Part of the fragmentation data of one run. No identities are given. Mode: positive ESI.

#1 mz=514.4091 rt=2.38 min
514.4113	100
497.3845	27
479.3742	22
441.3220	7
435.3773	5
247.1289	8
227.0890	10
171.0272	15
125.0226	9
113.0606	7

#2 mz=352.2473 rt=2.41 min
335.2931	24
317.2581	5
292.1292	5
279.1019	5
269.1667	5
166.0885	4
149.0233	9
119.0820	5
74.0982	100
59.0619	9

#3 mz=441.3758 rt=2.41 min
383.3080	2
381.2355	16
379.2964	2
322.2062	2
321.2090	100
59.0632	3

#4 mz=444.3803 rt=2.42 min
444.3792	100
427.3435	6
427.2822	3
409.3568	3
409.3241	4
403.2081	4
324.2196	3
302.1438	2
185.1173	4
59.0626	26

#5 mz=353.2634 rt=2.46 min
353.2658	100
336.3051	5
336.2094	3
335.2267	3
301.2943	2
270.1052	3
199.1425	3
127.0855	4
74.0980	6
59.0619	4

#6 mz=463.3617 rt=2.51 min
463.3600	100
446.1199	3
430.0854	2
428.3047	13
403.2119	34
390.3365	3
342.0206	3
301.1412	6
286.2446	3
88.1120	7

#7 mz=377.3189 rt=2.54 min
377.3158	100
342.1830	5
336.1962	11
317.0153	3
261.0457	14
256.9626	54
217.0536	10
123.1183	7
99.0912	3
59.0646	6

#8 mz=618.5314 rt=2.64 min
618.5391	8
477.3612	15
477.3387	7
419.3787	7
418.3643	36
401.3431	14
384.3409	5
383.3280	100
365.3200	25
199.1480	4

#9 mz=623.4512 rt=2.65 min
623.4510	100
615.4367	2
614.9397	11
502.8139	2
482.3530	8
328.0766	1
221.1318	3
177.1129	3
133.0849	4
89.0595	2

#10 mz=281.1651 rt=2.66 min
281.1648	25
207.0902	15
206.0907	6
205.0856	5
151.0271	100
150.0255	89
149.0227	54
123.0318	4
122.0334	3
121.0261	3

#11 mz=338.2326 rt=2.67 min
280.0922	5
279.1612	6
212.1316	4
205.0896	5
149.0217	10
102.0992	4
60.0821	16
60.0642	14
59.0617	100
57.0712	3

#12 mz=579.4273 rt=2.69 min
579.4243	27
570.9128	5
301.1399	100

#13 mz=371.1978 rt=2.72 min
371.1980	100
355.0724	8
354.3454	47
353.3349	6
336.2904	8
310.3173	4
268.9770	8
129.0569	8
101.0202	4
59.0627	57

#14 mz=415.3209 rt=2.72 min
415.3253	100
398.3113	6
397.3123	56
379.2932	7
369.3170	4
366.3056	4
295.1907	3
189.0897	5
145.1007	3
59.0629	4

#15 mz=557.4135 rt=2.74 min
557.4135	100
549.3903	3
548.8986	16
540.4064	3
436.7819	2
372.2326	4
221.1372	3
177.1132	4
133.0853	6
89.0597	4

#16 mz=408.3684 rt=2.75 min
408.3629	60
391.3402	100
391.2821	26
279.1634	8
250.1745	18
221.1774	17
195.1225	45
167.0318	8
149.0210	47
133.0882	12

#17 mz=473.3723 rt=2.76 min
473.3687	100
456.3756	3
456.3506	1
438.3587	2
413.2931	2
413.2558	3
412.2924	2
301.1513	1
88.1114	6
59.0627	14

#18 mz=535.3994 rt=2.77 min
535.4000	100
527.4039	3
526.8876	26
517.4606	2
475.2906	6
414.7723	3
265.1662	2
177.1130	5
133.0854	7
89.0603	3

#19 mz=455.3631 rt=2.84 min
455.3576	100
437.3415	14
414.2730	25
405.3616	9
395.2915	5
395.2383	14
395.0961	8
335.2306	5
321.2112	46
59.0628	33

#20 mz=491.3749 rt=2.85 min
491.3736	100
483.3677	6
482.8592	27
474.4058	4
474.3171	29
456.3269	4
418.2556	9
362.2175	7
362.1887	9
133.0858	5

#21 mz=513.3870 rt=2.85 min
513.3873	100
505.3795	4
504.8710	31
453.2113	3
384.2312	3
327.1955	4
177.1123	6
133.0851	9
89.0594	6
59.0617	3

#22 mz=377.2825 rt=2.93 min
377.2854	100
342.3150	4
295.2016	4
261.0429	6
256.9652	30
225.1271	8
217.0529	6
213.1248	6
173.0964	30
171.0791	9

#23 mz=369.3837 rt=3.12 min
369.3842	100
324.3263	73

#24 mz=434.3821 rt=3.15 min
434.3790	47
417.3557	100
399.3261	41
381.3134	5
374.2952	4
353.3186	6
167.0895	9
149.0795	5
131.0700	4
75.0463	3

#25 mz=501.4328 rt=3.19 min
501.4335	100
443.2650	8
443.2553	7
441.2200	9
381.2798	7
381.1748	9
323.2409	8
323.2197	20
313.2156	7
59.0620	18

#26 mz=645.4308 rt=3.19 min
628.4624	3
610.4377	3
367.2837	12
301.1395	100
301.0709	3

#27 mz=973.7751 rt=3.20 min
973.7638	100
931.7567	1
913.7408	12
689.4952	68
629.4815	8
615.4633	9

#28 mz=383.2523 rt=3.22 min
383.2546	39
365.3228	3
351.2902	2
324.2243	2
323.2256	100
301.1419	10

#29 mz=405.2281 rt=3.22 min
405.2254	89
388.3158	3
364.2502	9
345.3102	4
345.2875	2
345.2151	11
327.2858	3
323.2267	100
322.2079	4
59.0625	2

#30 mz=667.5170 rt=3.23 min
667.5150	100
649.5153	1
607.4923	35
607.3878	2
552.5044	6
383.2411	4
351.3241	1
323.3134	2
323.2243	24
309.2096	17

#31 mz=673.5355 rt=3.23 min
673.5273	100
638.4623	6
613.5067	15
484.3671	2
400.2374	3
389.2545	4
381.2316	2
367.2793	15
329.2420	99
227.1300	2

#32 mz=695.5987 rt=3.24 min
695.5962	41
677.4773	4
677.4445	7
635.4257	3
635.3973	2
580.5360	36
413.2633	2
351.3080	100
350.3033	3
329.2410	2

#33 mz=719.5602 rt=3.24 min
719.5545	100
701.4874	5
675.5020	4
675.4703	3
604.5328	19
435.2626	4
413.2654	55
329.2441	19
185.0737	2
184.0684	9

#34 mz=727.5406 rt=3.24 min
667.5176	100
607.4988	30
443.2657	13
383.2448	7
323.2270	22
309.2109	9

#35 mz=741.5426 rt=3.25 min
741.5417	100
724.5328	24
724.4930	31
681.5402	14
681.5118	16
681.4879	22
681.4012	16
626.5210	13
397.3030	12
323.2395	14

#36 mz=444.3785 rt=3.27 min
444.3770	100
427.3394	2
395.3426	1
384.2908	1
384.2672	1
384.2500	2
324.2294	17
323.2269	6
310.2122	1
59.0625	35

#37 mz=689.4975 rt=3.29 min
672.4954	8
671.4093	5
654.4723	8
629.4794	100
607.5052	7
411.3044	12
411.2474	10
405.2277	7
394.2940	7
301.1427	6

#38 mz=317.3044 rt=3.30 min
317.3032	88
300.2617	20
282.2462	35
256.9644	100
93.0530	21
88.1104	18
75.0436	25
59.0635	21
57.0730	22
57.0353	29

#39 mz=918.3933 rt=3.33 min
918.3898	27
901.3631	100
823.3218	2
807.3211	21
783.2903	4
767.2902	7
689.2402	3
649.2122	2

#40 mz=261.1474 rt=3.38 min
208.1659	22
201.0555	36
200.0525	17
160.0343	32
159.0298	45
158.9998	15
141.0016	45
139.9997	18
99.9771	38
98.9744	100

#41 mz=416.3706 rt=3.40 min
416.3687	100
399.3296	98
399.2455	8
399.2234	8
398.3167	9
381.3310	56
363.3085	22
349.3132	11
171.1138	10
129.0567	16

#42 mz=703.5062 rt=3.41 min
703.5102	100
695.5123	2
695.4937	5
694.9863	4
686.5040	3
679.4109	3
672.2779	2
301.1380	1
184.0699	5
71.0827	1

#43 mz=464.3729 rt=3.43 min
464.3684	100
447.1170	3
446.4048	4
446.3556	5
446.3153	3
431.0759	4
423.3260	31
171.1334	8
88.1141	3
74.0973	42

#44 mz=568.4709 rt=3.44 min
568.4719	100
551.4515	23
551.4078	3
550.5051	16
550.4302	4
550.4124	3
524.3910	3
508.3376	4
327.2153	4
133.0881	4

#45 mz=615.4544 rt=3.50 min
615.4551	100
607.4421	6
606.9406	16
480.8010	2
341.3394	1
265.1643	1
221.1379	2
177.1104	4
133.0849	5
89.0597	3

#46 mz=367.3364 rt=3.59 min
367.3358	98
322.3099	9
301.1378	3
241.1944	3
173.1316	3
159.1177	5
145.1031	7
131.0867	3
89.1158	34
88.1129	100

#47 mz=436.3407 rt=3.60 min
436.3408	100
419.3707	40
401.3410	10
391.2826	54
383.3304	12
377.1237	5
279.1588	8
261.1453	6
167.0332	10
149.0220	37

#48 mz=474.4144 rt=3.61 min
474.4146	100
457.3626	4
439.3692	5
439.3396	8
425.3555	5
418.2469	12
414.2649	15
362.1866	25
325.3100	52
306.1248	11

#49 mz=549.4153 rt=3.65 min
549.4155	100
541.4023	6
540.9008	29
489.2538	11
414.7631	3
317.1057	5
221.1372	3
177.1115	4
133.0852	6
89.0606	5

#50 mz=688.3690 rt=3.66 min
688.3690	100
671.3406	60
551.2783	43
549.2667	17
503.3008	21
431.2237	34
393.2915	44
392.2887	48
279.1578	26
149.0238	25

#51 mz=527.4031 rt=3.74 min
527.4039	100
518.8878	24
510.3734	4
492.4311	4
467.2922	5
384.2417	4
384.2263	4
177.1106	5
133.0829	7
59.0656	4

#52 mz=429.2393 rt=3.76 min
429.2389	100
412.3888	2
412.3659	1
412.3423	1
412.2914	1
394.3671	8
369.2593	2
362.3232	1
281.0150	3
59.0632	7

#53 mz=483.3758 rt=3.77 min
483.3776	100
475.3564	6
474.8617	54
466.3493	5
423.3230	14
415.2580	5
340.2086	6
177.1128	9
133.0873	9
89.0601	7

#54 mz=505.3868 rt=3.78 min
505.3862	100
497.3791	4
496.8733	27
470.3665	3
392.2914	5
362.2299	5
177.1071	3
133.0868	7
115.0879	7
89.0624	3

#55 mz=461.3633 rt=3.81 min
461.3618	100
452.8477	32
444.3683	4
444.3340	6
415.2583	5
318.1912	5
177.1123	5
133.0856	5
89.0605	4
71.0620	10

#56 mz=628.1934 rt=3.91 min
628.1946	76
453.3603	17
445.1201	28
429.0844	14
371.1006	100
355.0703	84
341.0180	18
281.0506	18
266.9975	20
223.0628	23

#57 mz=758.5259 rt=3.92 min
758.5285	100
740.5229	29
617.4653	1
599.4559	1
421.3198	1
361.2708	1
360.3165	1
184.0721	14

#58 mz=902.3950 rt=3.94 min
902.3939	11
887.3254	3
886.3697	14
885.3669	100
807.3210	10
767.2894	12
689.2426	5
649.2109	4

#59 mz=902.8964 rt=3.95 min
902.8983	3
887.3713	4
886.3704	100
885.3682	48
808.3253	7
807.3224	4
768.2938	8
767.2900	6
690.2480	2
689.2433	2

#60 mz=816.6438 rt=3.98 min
816.6392	100
799.6094	8
798.5430	11
780.5026	2
675.5096	3
657.5087	7
639.4980	3
631.5632	2
385.3571	2
184.0732	4

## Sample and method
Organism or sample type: Mus musculus
Treatment: BSA (control)
Material: macrophages
Genotype: wild type
Method: QTOF positive mode
Title: Metabolomics Workbench ST000684 - GNPS - Effect of fatty acids on macrophage (wild type versus knockout) lipid levels
MassIVE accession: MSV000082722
